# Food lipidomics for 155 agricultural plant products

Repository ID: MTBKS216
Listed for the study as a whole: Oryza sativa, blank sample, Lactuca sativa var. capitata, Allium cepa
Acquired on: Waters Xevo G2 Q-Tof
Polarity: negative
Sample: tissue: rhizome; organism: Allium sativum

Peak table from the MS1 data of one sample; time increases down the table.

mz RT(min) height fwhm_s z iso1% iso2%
121.042 9.35 1.8e2 2 - - -
320.716 9.35 3.4e2 2 - - -
324.711 9.35 1.8e2 3 - - -
119.945 9.35 1.5e2 1 - - -
142.881 9.36 2.6e2 3 - - -
159.974 9.36 2.0e2 2 - - -
139.011 9.37 3.0e2 2 - - -
141.023 9.37 2.0e2 1 - - -
485.279 9.37 2.2e2 1 - - -
697.481 9.37 1.4e2 2 - - -
123.060 9.37 2.5e2 2 - - -
187.944 9.38 3.3e2 1 - - -
318.722 9.38 1.7e2 1 - - -
146.880 9.39 1.8e2 3 - - -
195.816 9.39 3.4e2 2 - - -
124.054 9.39 1.8e2 3 - - -
320.723 9.39 1.1e2 2 - - -
137.037 9.40 2.4e2 2 - - -
123.054 9.40 1.3e2 2 - - -
191.853 9.40 9.9e1 4 - - -
322.719 9.40 3.3e2 5 - - -
146.969 9.40 2.5e2 2 - - -
150.067 9.40 1.4e2 2 - - -
160.051 9.41 9.9e1 2 - - -
243.904 9.41 1.1e2 2 - - -
221.841 9.42 3.7e2 3 - - -
432.625 9.42 1.6e2 4 - - -
162.846 9.42 1.4e2 2 - - -
265.146 9.42 1.1e2 4 - - -
156.898 9.43 1.7e2 2 - - -
199.804 9.44 4.3e2 2 - - -
123.058 9.44 2.2e2 2 - - -
137.013 9.44 4.0e2 2 - - -
693.442 9.44 1.1e2 2 - - -
219.844 9.45 2.6e2 3 - - -
107.027 9.45 1.3e2 1 - - -
240.870 9.46 1.5e2 2 - - -
148.056 9.46 1.6e2 2 - - -
696.479 9.46 2.3e2 2 - - -
139.008 9.47 2.6e2 1 - - -
